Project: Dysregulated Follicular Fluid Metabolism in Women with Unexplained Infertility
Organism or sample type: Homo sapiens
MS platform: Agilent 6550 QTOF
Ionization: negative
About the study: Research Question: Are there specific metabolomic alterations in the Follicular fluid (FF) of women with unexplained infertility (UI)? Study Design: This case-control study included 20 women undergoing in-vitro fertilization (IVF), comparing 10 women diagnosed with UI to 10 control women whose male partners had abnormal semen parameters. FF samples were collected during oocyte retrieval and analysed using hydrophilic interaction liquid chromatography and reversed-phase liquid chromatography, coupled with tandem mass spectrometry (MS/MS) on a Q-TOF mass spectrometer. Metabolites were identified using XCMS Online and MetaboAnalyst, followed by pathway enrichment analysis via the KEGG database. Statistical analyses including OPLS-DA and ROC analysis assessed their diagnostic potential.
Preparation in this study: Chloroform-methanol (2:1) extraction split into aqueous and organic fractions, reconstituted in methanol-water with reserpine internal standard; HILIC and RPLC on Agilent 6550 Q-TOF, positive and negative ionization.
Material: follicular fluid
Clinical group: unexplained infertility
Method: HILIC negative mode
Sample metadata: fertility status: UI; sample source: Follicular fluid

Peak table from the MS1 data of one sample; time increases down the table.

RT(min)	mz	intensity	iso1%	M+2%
9.55	471.1620	9.4e2	-	-
9.55	163.0206	9.3e2	-	-
9.55	343.1051	9.2e2	-	-
9.55	401.1232	8.9e2	-	-
9.55	402.1256	8.9e2	-	-
9.55	365.0434	8.5e2	-	-
9.55	126.0247	8.4e2	-	-
9.55	268.0807	8.4e2	-	-
9.55	386.1465	8.4e2	-	-
9.55	186.0735	8.1e2	-	-
9.55	351.0893	7.6e2	-	-
9.55	425.0785	7.0e2	-	-
9.55	329.0081	6.5e2	-	-
9.55	433.1674	6.2e2	-	-
9.55	431.1691	6.1e2	-	-
9.55	335.1217	5.6e2	-	-
9.62	329.0868	2.2e3	-	-
9.62	217.0265	1.9e3	-	-
9.62	134.9725	1.9e3	-	-
9.62	202.0505	1.8e3	-	-
9.62	197.9545	1.6e3	-	-
9.62	319.0862	1.3e3	-	-
9.62	316.0571	1.2e3	-	-
9.62	312.9830	1.2e3	-	-
9.62	190.0336	1.0e3	-	-
9.62	371.1008	9.2e2	-	-
9.62	101.0216	9.0e2	-	-
9.62	242.1718	9.0e2	-	-
9.62	328.0112	8.9e2	-	-
9.62	414.1388	8.8e2	-	-
9.62	430.1322	8.4e2	-	-
9.62	199.9499	8.3e2	-	-
9.62	129.8897	7.7e2	-	-
9.62	538.2477	7.1e2	-	-
9.62	173.0421	6.9e2	-	-
9.62	339.0279	6.6e2	-	-
9.62	306.0581	6.0e2	-	-
9.62	263.0486	6.0e2	-	-
9.62	268.9620	5.5e2	-	-
9.62	387.0960	5.2e2	-	-
9.70	558.1692	2.9e3	-	-
9.70	167.0176	2.5e3	-	-
9.70	511.2136	2.4e3	38	-
9.70	434.9663	2.3e3	-	-
9.70	251.0340	1.8e3	-	-
9.70	194.9016	1.8e3	-	-
9.70	355.9928	1.6e3	-	-
9.70	196.9908	1.3e3	-	-
9.70	131.0322	1.2e3	-	-
9.70	103.0005	1.2e3	-	-
9.70	444.8570	9.6e2	-	-
9.70	374.9976	9.2e2	-	-
9.70	255.0130	9.1e2	-	-
9.70	353.8527	8.6e2	-	-
9.70	494.9320	8.5e2	-	-
9.70	126.9018	7.6e2	-	-
9.70	390.9606	6.3e2	-	-
9.70	192.8857	6.2e2	-	-
9.70	367.1124	5.0e2	-	-
9.76	396.8596	1.8e3	-	-
9.76	295.8823	1.7e3	-	-
9.76	367.8798	1.4e3	-	-
9.76	158.9370	1.0e3	-	-
9.76	218.9045	8.4e2	-	-
9.76	361.0005	7.0e2	-	-
9.76	413.8185	5.4e2	-	-
9.83	276.8739	1.9e3	-	-
9.83	365.8841	1.4e3	-	-
9.83	318.8827	1.1e3	-	-
9.83	256.9566	7.6e2	-	-
9.83	178.9822	6.2e2	-	-
9.83	119.0318	6.1e2	-	-
9.83	424.8523	5.6e2	-	-
9.83	426.8469	5.0e2	-	-
9.87	175.9496	2.8e3	-	-
9.87	314.8963	2.6e3	-	-
9.87	313.8975	1.7e3	-	-
9.87	272.9314	1.1e3	-	-
9.87	298.8867	8.3e2	-	-
9.87	316.8963	5.8e2	-	-
9.91	618.2779	5.9e2	-	-
9.98	157.9393	1.2e3	-	-
9.98	140.9731	7.2e2	-	-
9.98	198.9862	7.0e2	-	-
9.98	170.9557	4.8e2	-	-
9.98	279.9249	4.3e2	-	-
10.02	269.8959	1.8e3	-	-
10.02	142.9696	7.4e2	-	-
10.04	276.9268	2.5e3	-	-
10.04	337.8930	1.7e3	-	-
10.04	332.9107	1.5e3	-	-
10.04	271.8926	1.1e3	-	-
10.04	261.9130	6.1e2	-	-
10.04	349.8694	5.3e2	-	-
10.04	228.9252	4.7e2	-	-
10.05	278.9250	1.8e3	-	-
10.05	252.9228	6.3e2	-	-
10.05	188.9661	6.3e2	-	-
10.07	260.9135	2.9e3	-	-
10.07	215.0017	2.6e3	-	-
10.07	338.8898	2.0e3	-	-
10.07	272.8887	1.4e3	-	-
10.07	200.9479	1.3e3	-	-
10.07	317.8873	4.5e2	-	-
10.09	136.9337	2.9e3	-	-
10.09	186.9698	2.3e3	-	-
10.09	620.2928	7.1e2	58	-
10.09	247.9358	6.1e2	-	-
10.09	190.9191	5.3e2	-	-
10.15	168.9595	1.5e3	-	-
10.15	277.9267	6.7e2	-	-
10.15	280.9215	5.9e2	-	-
10.15	123.9463	4.7e2	-	-
10.19	355.9898	7.3e2	-	-
10.19	137.9331	5.0e2	-	-
10.19	194.9748	4.7e2	-	-
10.22	215.9098	2.9e3	-	-
10.22	331.9132	8.3e2	-	-
10.22	216.0007	5.4e2	-	-
10.22	228.9609	4.6e2	-	-
10.24	296.8849	2.0e3	-	-
10.24	215.0985	7.8e2	-	-
10.24	320.8804	5.0e2	-	-
10.26	190.8889	8.9e2	-	-
10.26	196.0506	6.8e2	-	-
10.26	250.9305	5.6e2	-	-
10.26	340.8872	4.6e2	-	-
10.33	275.8759	1.9e3	-	-
10.33	329.9173	7.2e2	-	-
10.33	316.8933	6.6e2	-	-
10.33	315.8967	5.7e2	-	-
10.33	395.8631	4.9e2	-	-
10.38	352.8524	2.7e3	-	-
10.38	148.8603	2.0e3	-	-
10.38	412.8186	1.3e3	-	-
10.38	291.9001	1.1e3	-	-
10.38	398.8555	1.0e3	-	-
10.38	430.8292	9.8e2	-	-
10.38	432.8247	6.1e2	-	-
10.38	275.9299	5.8e2	-	-
10.38	249.9316	5.7e2	-	-
10.38	213.9231	5.3e2	-	-
10.38	414.8685	5.2e2	-	-
10.38	376.9951	4.7e2	-	-
10.39	246.9360	2.5e3	-	-
10.39	270.9352	1.5e3	-	-
10.39	335.8971	1.4e3	-	-
10.39	238.9116	1.4e3	-	-
10.39	250.9774	8.7e2	-	-
10.39	490.7944	7.0e2	-	-
10.39	414.8155	6.0e2	-	-
10.43	368.8765	2.1e3	-	-
10.43	237.9126	1.4e3	-	-
10.43	217.9059	9.9e2	-	-
10.43	156.9101	8.4e2	-	-
10.43	187.0651	6.1e2	-	-
10.43	178.9807	5.7e2	-	-
10.43	416.9556	5.5e2	-	-
10.43	147.0058	5.5e2	-	-
10.43	448.8405	5.2e2	-	-
10.43	446.8520	5.0e2	-	-
10.43	332.9926	4.3e2	-	-
10.46	261.0832	1.8e3	-	-
10.46	541.2563	9.4e2	-	-
10.46	199.0686	9.0e2	-	-
10.46	263.0439	4.5e2	-	-
10.52	297.8179	1.7e3	-	-
10.52	254.0181	8.7e2	-	-
10.52	252.9362	7.8e2	-	-
10.52	300.9634	7.3e2	-	-
10.52	154.0186	5.5e2	-	-
10.52	318.0916	4.6e2	-	-
10.57	539.2443	1.5e3	29	-
10.57	167.8328	1.2e3	-	-
10.57	350.8665	9.7e2	-	-
10.57	299.8146	9.3e2	-	-
10.57	171.8277	7.6e2	-	-
10.57	268.9615	7.2e2	-	-
10.57	196.8732	6.5e2	-	-
10.57	203.0522	5.9e2	-	-
10.57	163.0197	5.6e2	-	-
10.57	190.0339	5.1e2	-	-
10.57	337.9193	5.0e2	-	-
10.58	329.0861	1.8e3	-	-
10.58	189.0198	1.4e3	-	-
10.58	511.2136	1.2e3	-	-
10.58	177.8996	7.5e2	-	-
10.58	329.0074	7.3e2	-	-
10.58	402.9910	7.2e2	-	-
10.58	118.9776	6.2e2	-	-
10.58	242.1718	5.9e2	-	-
10.58	367.0504	5.7e2	-	-
10.58	503.0675	5.6e2	-	-
10.58	323.1293	5.2e2	-	-
10.58	339.0265	4.9e2	-	-
10.58	333.0001	4.3e2	-	-
10.64	317.0883	2.4e3	-	-
10.64	261.0524	1.8e3	-	-
10.64	217.0271	1.5e3	-	-
10.64	316.0567	1.3e3	-	-
10.64	287.0676	1.1e3	-	-
10.64	357.0837	1.0e3	-	-
10.64	164.9235	8.8e2	-	-
10.64	635.0499	8.1e2	-	-
10.64	268.0819	8.0e2	-	-
10.64	126.9014	7.3e2	-	-
10.64	246.0527	6.3e2	-	-
10.64	263.0491	6.1e2	-	-
10.64	394.0984	5.8e2	-	-
10.64	343.1055	4.9e2	-	-
10.64	461.1615	4.4e2	-	-
10.70	330.9133	2.8e3	-	-
10.70	326.0207	2.2e3	-	-
10.70	291.0963	1.9e3	27	-
10.70	359.0950	1.8e3	-	-
10.70	311.1634	1.8e3	-	-
10.70	331.1029	1.7e3	-	-
10.70	431.1157	1.7e3	37	-
10.70	119.0147	1.5e3	-	-
10.70	400.1234	1.4e3	-	-
10.70	388.1252	1.4e3	-	-
10.70	412.1086	1.4e3	-	-
10.70	375.0989	1.2e3	-	-
10.70	399.1079	1.2e3	-	-
10.70	319.0860	1.1e3	-	-
10.70	165.0368	1.0e3	-	-
10.70	232.0602	1.0e3	-	-
10.70	430.1301	9.6e2	-	-
10.70	439.1020	8.4e2	-	-
10.70	291.0278	8.3e2	-	-
10.70	174.0541	7.8e2	-	-
10.70	401.1248	7.5e2	-	-
10.70	427.1040	7.1e2	-	-
10.70	271.0417	6.9e2	-	-
10.70	650.0685	6.8e2	-	-
10.70	549.3205	6.6e2	-	-
10.70	353.1943	6.6e2	-	-
10.70	401.9985	6.0e2	-	-
10.70	428.1184	5.8e2	-	-
10.70	163.0571	5.5e2	-	-
10.70	397.1654	5.0e2	-	-
10.74	421.0907	2.5e3	36	69
10.74	395.0931	1.9e3	-	-
10.74	441.0962	1.9e3	40	63
10.74	293.1729	1.9e3	-	-
10.74	155.8622	1.6e3	-	-
10.74	325.1791	1.5e3	-	-
10.74	616.0555	1.5e3	60	-
10.74	304.0574	1.4e3	-	-
10.74	420.0940	1.4e3	-	-
10.74	312.9032	1.1e3	-	-
10.74	225.0393	1.1e3	-	-
10.74	159.0087	1.0e3	-	-
10.74	171.0154	1.0e3	-	-
10.74	192.9594	9.7e2	-	-
10.74	479.0734	9.2e2	-	-
10.74	375.0958	9.1e2	-	-
10.74	365.0434	8.8e2	-	-
10.74	371.0996	8.8e2	-	-
10.74	405.0991	8.2e2	-	-
10.74	414.1390	8.1e2	-	-
10.74	283.0359	7.6e2	-	-
10.74	250.0703	7.5e2	-	-
10.74	297.1481	6.8e2	-	-
10.74	480.0693	6.8e2	-	-
10.74	399.9989	6.5e2	-	-
10.74	335.1254	6.0e2	-	-
10.74	387.0945	5.6e2	-	-
10.74	285.0396	5.6e2	-	-
10.74	263.1022	5.5e2	-	-
10.74	843.1301	5.3e2	-	-
10.74	433.1708	4.9e2	-	-
10.74	421.1478	4.8e2	-	-
10.74	530.2014	4.6e2	-	-
10.74	483.0495	4.5e2	-	-
10.77	137.0319	2.0e3	-	-
10.77	395.0952	2.0e3	43	30
10.77	487.1563	1.6e3	30	50
10.77	487.0568	1.6e3	38	-
10.77	282.0361	1.6e3	-	-
10.77	361.0950	1.3e3	-	-
10.77	309.1688	1.2e3	-	-
10.77	146.0220	1.1e3	-	-
10.77	450.0646	1.1e3	-	-
10.77	219.0436	9.6e2	-	-
10.77	297.0767	9.2e2	-	-
10.77	617.2946	9.2e2	-	-
10.77	187.0691	8.9e2	-	-
10.77	321.0691	8.9e2	-	-
10.77	333.1019	8.7e2	-	-
10.77	317.0217	8.6e2	-	-
10.77	708.5838	7.6e2	-	-
10.77	273.0346	7.3e2	-	-
10.77	239.0193	7.2e2	-	-
10.77	661.3200	7.2e2	-	-
10.77	245.0932	6.9e2	-	-
10.77	401.0725	6.6e2	-	-
10.77	425.0806	6.4e2	-	-
10.77	471.1615	6.4e2	-	-
10.77	318.0546	6.3e2	-	-
10.77	472.0559	6.0e2	-	-
10.77	731.0205	5.8e2	-	-
10.77	469.2140	5.7e2	-	-
10.77	118.8969	5.6e2	-	-
10.77	431.1670	5.2e2	-	-
10.77	526.0617	5.0e2	-	-
10.81	265.0519	2.8e3	21	-
10.81	515.0567	2.2e3	44	-
10.81	435.0770	2.0e3	-	-
10.81	400.9958	1.7e3	-	-
10.81	463.0805	1.1e3	-	-
10.81	481.0591	1.1e3	-	-
10.81	351.0905	8.7e2	-	-
10.81	190.9955	7.3e2	-	-
10.81	399.0352	7.1e2	-	-
10.81	577.3496	6.8e2	-	-
10.81	458.0714	6.8e2	-	-
10.81	437.0744	6.7e2	-	-
10.81	335.1230	6.3e2	-	-
10.81	278.0617	6.2e2	-	-
10.81	276.9739	5.7e2	-	-
10.81	350.1117	5.2e2	-	-
10.81	537.0257	5.1e2	-	-
10.81	383.1758	5.0e2	-	-
10.81	497.2437	4.9e2	-	-
10.81	370.1137	4.9e2	-	-
10.86	141.0636	2.7e3	-	-
10.86	160.0579	1.9e3	-	-
10.86	451.0705	1.6e3	27	-
10.86	509.5545	1.5e3	-	-
10.86	391.0908	1.3e3	-	-
10.86	827.1147	1.2e3	54	-
10.86	473.0654	1.1e3	-	-
10.86	710.0933	8.9e2	-	-
10.86	449.0687	8.8e2	-	-
10.86	291.0346	8.4e2	-	-
10.86	236.1013	7.1e2	-	-
10.86	165.0170	7.0e2	-	-
10.86	433.0636	7.0e2	-	-
10.86	501.0621	6.7e2	-	-
10.86	440.1087	6.1e2	-	-
10.86	471.0698	6.1e2	-	-
10.86	481.2213	6.0e2	-	-
10.86	499.2350	5.7e2	-	-
10.86	493.0634	5.5e2	-	-
10.86	615.0911	5.2e2	-	-
10.86	233.9994	4.6e2	-	-
10.90	524.0615	1.3e3	83	-
10.90	342.0209	8.8e2	-	-
10.90	419.0729	8.5e2	-	-
10.90	842.1295	7.8e2	-	-
10.90	116.0324	7.0e2	-	-
10.90	428.0657	6.6e2	-	-
10.90	350.1178	6.5e2	-	-
10.90	429.0722	6.0e2	-	-
10.90	179.0520	6.0e2	-	-
10.90	126.0242	5.6e2	-	-
10.90	397.2254	5.1e2	-	-
10.90	529.2422	4.3e2	-	-
10.92	346.0856	2.3e3	-	-
10.92	296.0303	2.1e3	-	-
10.92	202.0504	1.5e3	-	-
10.92	196.0512	9.3e2	-	-
10.92	502.0660	7.0e2	-	-
10.92	217.1027	6.4e2	-	-
10.92	309.1119	6.1e2	-	-
10.92	455.2064	6.0e2	-	-
10.92	229.0793	5.7e2	-	-
10.96	185.0526	2.9e3	-	-
10.96	153.8650	2.3e3	18	-
10.96	293.1187	1.9e3	-	-
10.96	515.5578	1.4e3	-	-
10.96	149.0421	1.1e3	-	-
10.96	458.1953	8.0e2	-	-
10.96	238.0470	7.8e2	-	-
10.96	402.1302	7.7e2	-	-
10.96	841.1352	7.7e2	-	-
10.96	333.0690	7.3e2	-	-
10.96	255.2284	6.1e2	-	-
10.96	306.0579	5.9e2	-	-
10.96	135.0426	5.2e2	-	-
10.96	472.0621	5.0e2	-	-
10.99	517.5562	1.9e3	-	-
10.99	495.0600	1.4e3	70	-
10.99	547.0715	7.8e2	-	-
10.99	218.0611	6.3e2	-	-
10.99	245.0908	6.2e2	-	-
10.99	360.0978	5.8e2	-	-
11.05	418.1170	1.7e3	-	-
11.05	442.0638	1.1e3	-	-
11.05	449.0736	6.9e2	-	-
11.05	457.0652	6.6e2	-	-
11.05	119.0311	5.9e2	-	-
11.05	558.1915	5.7e2	-	-
11.05	278.0667	5.1e2	-	-
11.09	151.0044	1.9e3	-	-
11.09	380.1492	1.1e3	-	-
11.09	198.0723	7.6e2	-	-
11.09	161.0414	6.6e2	-	-
11.09	260.8112	5.1e2	-	-
